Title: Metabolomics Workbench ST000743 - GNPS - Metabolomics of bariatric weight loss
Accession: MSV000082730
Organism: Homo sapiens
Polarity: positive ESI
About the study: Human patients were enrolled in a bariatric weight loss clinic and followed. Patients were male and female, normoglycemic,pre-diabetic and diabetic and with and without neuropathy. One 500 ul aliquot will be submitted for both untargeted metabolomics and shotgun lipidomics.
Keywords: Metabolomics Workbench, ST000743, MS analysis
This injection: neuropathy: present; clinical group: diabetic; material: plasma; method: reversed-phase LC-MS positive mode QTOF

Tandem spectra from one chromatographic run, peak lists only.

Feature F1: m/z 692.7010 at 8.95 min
59.062/6
301.140/17
302.145/10
393.332/3
413.266/32
414.270/53
657.583/6
675.606/2
692.699/100

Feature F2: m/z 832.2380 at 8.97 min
184.073/1
221.084/4
267.001/1
281.051/5
295.106/1
326.967/1
341.020/2
355.070/20
415.039/2
429.086/3
503.105/3
577.125/2
649.525/1
773.516/2
832.242/100

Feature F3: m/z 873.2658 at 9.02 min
59.063/4
184.073/9
185.076/1
268.976/1
574.502/1
575.497/1
577.537/1
595.536/1
600.500/1
687.652/1
778.588/1
786.603/15
790.292/1
812.948/1
813.422/1
813.458/1
813.535/1
813.582/1
813.695/1
814.566/3
815.719/1
838.722/1
856.569/1
856.699/1
856.737/1
873.269/100

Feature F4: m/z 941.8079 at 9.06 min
184.073/11
685.562/3
883.736/2
941.804/100

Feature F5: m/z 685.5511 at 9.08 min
183.170/4
317.210/9
369.347/17
370.352/4
383.302/4
411.351/15
412.354/20
439.375/29
440.379/40
467.412/36
468.416/100
495.432/5
495.453/4
496.435/11
496.447/8
496.484/4
523.480/6
524.484/14
668.595/7
674.657/12

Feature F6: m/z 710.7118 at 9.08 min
59.063/4
88.112/5
89.118/2
264.268/1
339.285/1
340.312/1
381.316/2
411.296/2
411.344/1
411.360/1
439.386/2
453.385/1
493.411/4
493.434/4
521.443/3
521.474/1
623.665/2
647.664/3
650.884/1
675.529/3
675.584/1
675.620/7
692.626/2
693.642/1
693.691/5
710.717/100

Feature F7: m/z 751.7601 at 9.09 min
88.113/49
89.115/4
264.265/3
646.644/9
664.678/6
734.529/3
749.157/5
751.768/100

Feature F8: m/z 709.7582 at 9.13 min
88.113/95
165.091/15
339.289/41
340.288/15
369.349/27
370.358/34
371.356/23
372.365/30
401.344/23
409.371/26
429.373/99
608.405/17
611.523/25
622.663/33
646.645/29
649.614/18
650.506/14
660.624/17
664.473/13
664.665/18
674.583/32
674.616/100
674.643/33
691.635/17
692.490/32
692.623/22
692.656/33
692.688/16

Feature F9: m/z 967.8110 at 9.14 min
184.073/11
685.560/2
689.571/2
689.656/1
880.701/2
967.820/100

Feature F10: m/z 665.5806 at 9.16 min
264.270/2
265.271/2
369.352/1
370.354/1
440.206/1
441.207/1
495.267/1
496.270/2
497.276/3
552.329/1
553.339/3
608.401/1
609.400/6
629.641/1
630.534/1
647.656/15
648.564/1
648.629/1
648.669/1
663.439/1
665.587/100

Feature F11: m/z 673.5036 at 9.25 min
358.336/17
638.619/100

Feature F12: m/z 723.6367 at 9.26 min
59.062/7
88.112/1
424.385/1
439.193/1
495.262/2
551.326/3
607.396/3
608.571/1
663.457/16
664.449/1
665.658/1
688.646/1
706.489/2
706.683/1
721.340/1
723.639/100

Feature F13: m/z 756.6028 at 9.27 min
184.074/1
337.241/10
355.254/1
397.279/1
398.294/1
696.588/19
754.177/1
756.604/100

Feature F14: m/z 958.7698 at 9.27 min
301.140/23
663.444/5
680.623/100
958.780/80

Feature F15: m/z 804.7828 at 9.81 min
264.268/4
284.290/3
311.256/2
313.278/3
413.267/17
414.269/19
505.425/22
507.439/13
519.449/5
522.525/33
531.442/10
533.453/19
540.529/9
545.462/5
547.474/15
548.532/3
561.485/6
563.509/3
575.504/40
589.510/4
589.545/3
603.535/35
621.481/6
745.472/4
769.682/3
786.777/30
787.686/4
804.778/100

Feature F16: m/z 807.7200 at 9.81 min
59.062/3
184.072/8
523.542/1
524.545/1
525.456/1
547.493/2
548.463/1
553.466/2
578.518/2
579.545/1
594.554/1
605.528/1
606.523/5
624.552/1
624.583/3
722.467/1
725.556/3
747.794/1
748.519/3
748.559/3
772.638/3
772.684/1
789.768/2
789.789/2
789.827/1
790.668/1
790.772/3
807.716/100

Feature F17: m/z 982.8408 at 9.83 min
88.113/3
445.362/2
446.361/1
823.677/2
824.672/1
824.694/1
897.708/4
899.713/2
900.712/32
924.712/13
924.763/3
979.615/1
982.838/100

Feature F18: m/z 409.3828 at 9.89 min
71.087/6
72.092/3
95.083/4
113.131/4
119.088/2
121.109/3
131.080/3
137.137/3
149.024/73
149.129/3
150.026/36
163.145/5
167.031/8
168.034/5
189.164/6
203.190/2
243.218/3
245.221/6
257.227/4
259.244/5
280.166/4
299.281/5
301.132/7
327.300/3
353.311/3
392.287/56
409.380/100

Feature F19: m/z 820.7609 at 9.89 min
519.441/13
520.446/33
521.450/55
522.457/100
523.461/92
524.477/6
525.480/4
545.455/17
546.458/61
547.462/96
548.475/55
549.477/72
550.490/10
551.493/12
573.481/8
574.491/34
575.492/59
576.505/42
577.508/60
602.520/12
603.532/20
604.536/12
605.540/15
785.689/9
803.698/36
818.122/4

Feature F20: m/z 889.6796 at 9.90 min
575.505/11
576.506/22
577.518/53
578.521/100
601.521/3
602.519/7
616.495/5
872.743/33

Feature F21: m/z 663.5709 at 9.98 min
295.229/6
369.353/38
383.146/11
439.207/25
495.266/95
551.330/89
607.395/100
613.629/3
646.636/4
663.579/59

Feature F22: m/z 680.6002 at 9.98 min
369.352/54
439.208/4
495.265/18
551.332/17
607.394/29
663.455/100
663.575/12
680.602/10

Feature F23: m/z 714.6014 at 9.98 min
147.115/5
175.149/3
243.213/3
287.276/3
367.337/17
369.349/100
385.351/11
714.598/84

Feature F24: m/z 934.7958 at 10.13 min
575.502/1
587.506/5
589.518/13
613.520/2
635.506/2
637.522/3
647.508/1
649.521/3
851.708/1
852.713/34
916.849/7
917.751/5
934.786/100

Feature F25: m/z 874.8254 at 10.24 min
261.220/4
262.224/4
263.234/5
313.272/3
573.485/12
574.490/35
575.498/67
576.506/87
577.510/100
578.521/37
579.524/38
599.503/21
600.506/70
601.510/90
602.521/19
603.525/23
605.540/3
839.740/12
857.750/85
871.978/5

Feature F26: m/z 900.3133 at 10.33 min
203.179/5
269.227/5
270.230/3
287.238/8
288.240/6
313.274/7
314.276/4
339.290/6
340.294/4
576.503/4
577.518/48
578.522/100
579.525/34
599.503/11
600.506/25
601.516/44
602.524/3
603.533/20
625.516/11
626.519/31
627.526/13
882.765/19
883.771/19

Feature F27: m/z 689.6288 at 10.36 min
369.351/77
370.355/100
672.582/3

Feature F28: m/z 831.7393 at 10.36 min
313.277/4
501.475/2
549.492/21
551.501/17
551.530/2
575.501/44
577.523/10
813.734/8
831.743/100

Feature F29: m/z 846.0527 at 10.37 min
184.079/10
547.460/50
549.476/100
551.514/67
573.504/26
758.605/39
785.818/20
828.819/41
828.843/41

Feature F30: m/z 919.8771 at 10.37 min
88.112/4
612.882/3
613.892/50
614.895/100
615.898/37

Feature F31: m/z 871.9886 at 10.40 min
184.071/3
261.216/11
262.260/11
263.246/42
263.260/23
264.276/8
313.268/17
540.477/11
551.498/22
573.468/6
573.497/67
574.483/67
574.584/6
575.491/100
575.520/56
577.519/56
589.613/28
599.518/69
600.496/46
601.518/46
614.628/23
615.623/35
853.725/14
854.839/55
868.734/7
868.784/7

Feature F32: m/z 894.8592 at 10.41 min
262.253/2
264.267/8
575.503/2
577.516/3
578.512/1
579.523/1
601.517/3
603.530/1
610.596/1
612.609/10
614.626/5
623.508/1
829.673/1
857.761/1
859.692/1
874.773/1
874.804/1
876.875/1
892.031/1
894.866/100

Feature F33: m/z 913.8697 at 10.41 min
591.535/7
592.538/13
608.862/19
609.867/94
610.872/100
611.879/78
612.884/45
613.520/4
613.608/3
613.891/18
614.523/7
616.536/5
626.518/4
895.867/41
896.781/9

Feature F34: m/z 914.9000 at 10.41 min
609.866/21
610.873/99
611.879/100
612.885/65
613.892/26
632.629/5
896.870/11

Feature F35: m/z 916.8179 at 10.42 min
610.874/4
611.879/42
612.885/100
613.891/60
614.894/6
916.820/32

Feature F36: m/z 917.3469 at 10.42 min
611.879/22
612.884/91
613.891/70
614.895/15
914.415/3
917.345/100

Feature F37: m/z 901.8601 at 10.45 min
263.237/6
265.252/4
339.290/6
340.294/4
575.505/4
576.508/6
577.519/13
578.524/22
599.504/21
600.508/37
601.519/76
602.522/100
603.534/62
604.537/85
605.550/4
606.553/8
627.536/12
628.539/28
866.773/12
884.780/75
898.933/6

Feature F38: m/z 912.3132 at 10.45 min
203.181/1
269.226/1
287.241/1
327.294/1
591.536/11
599.511/1
606.855/1
607.854/16
608.859/19
609.866/18
610.874/13
611.878/10
612.886/5
613.526/2
613.892/3
615.536/1
625.523/2
639.541/1
894.863/3
895.774/2
905.762/2
912.318/100

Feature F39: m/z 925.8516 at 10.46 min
287.237/4
313.254/10
314.259/4
339.289/3
577.520/67
578.524/100
579.537/8
580.537/15
603.535/20
604.539/35
606.552/4
623.501/6
624.506/11
625.517/16
626.523/31
627.538/6
628.538/9
651.537/13
652.540/36
867.747/5
890.767/4
908.780/42
922.851/4

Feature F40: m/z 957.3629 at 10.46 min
59.062/4
625.524/5
626.516/4
652.548/3
674.517/8
954.721/4
957.372/100

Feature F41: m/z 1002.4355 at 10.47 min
88.116/2
102.128/12
119.026/4
297.257/2
601.533/6
603.546/3
625.505/3
627.535/5
653.535/14
653.581/7
655.553/3
655.584/5
681.574/3
703.562/10
868.761/4
882.777/4
895.776/4
914.882/6
917.758/7
920.314/2
920.766/2
920.814/3
943.771/4
944.764/7
985.758/2
985.825/7
985.859/4
1002.446/100

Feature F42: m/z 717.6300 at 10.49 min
147.114/2
162.133/2
184.073/8
244.218/2
260.246/2
288.283/1
369.356/17
370.357/46
371.359/43
372.362/16
395.368/3
396.368/4
397.390/2
699.717/2
700.608/2
717.626/100

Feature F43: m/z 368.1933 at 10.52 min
88.112/100
89.116/46
102.132/5
133.098/7
147.119/4
149.027/4
256.214/8
259.234/6
260.253/8
323.306/5
323.332/5

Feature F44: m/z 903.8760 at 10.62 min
265.253/3
576.508/4
577.519/4
578.524/6
601.520/33
602.523/52
603.534/73
604.537/100
605.552/30
606.553/49
629.552/4
630.555/10
868.786/3
886.797/25
900.935/4

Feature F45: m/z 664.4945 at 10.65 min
369.353/100
369.384/6
384.154/9
495.255/33
496.258/26
496.307/7
552.318/13
552.349/38
608.385/50
608.425/31
629.515/38
629.541/37

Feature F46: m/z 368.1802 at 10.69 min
88.113/100
89.116/49
90.116/6
102.129/4
161.129/4
214.174/5
233.240/3
280.093/4
281.100/4
323.309/15

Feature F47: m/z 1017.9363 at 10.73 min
369.351/31
649.577/1
649.607/1
883.788/1
895.759/1
959.802/2
959.837/1
1017.933/100

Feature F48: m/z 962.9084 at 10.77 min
102.128/11
605.555/1
641.585/1
927.799/1
945.814/2
945.854/1
959.803/1
962.904/100

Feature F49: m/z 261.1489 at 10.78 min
98.977/100
140.002/72
158.998/47
159.032/51
160.044/39
163.147/9
177.162/14
201.062/29
201.071/10
226.149/20
242.972/42
261.146/16

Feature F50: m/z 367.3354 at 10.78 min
88.113/100
89.117/34
322.313/4
367.334/24

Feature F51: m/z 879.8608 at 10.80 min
577.519/52
578.522/89
579.534/52
580.537/90
605.550/52
606.553/100
862.793/5
877.013/3
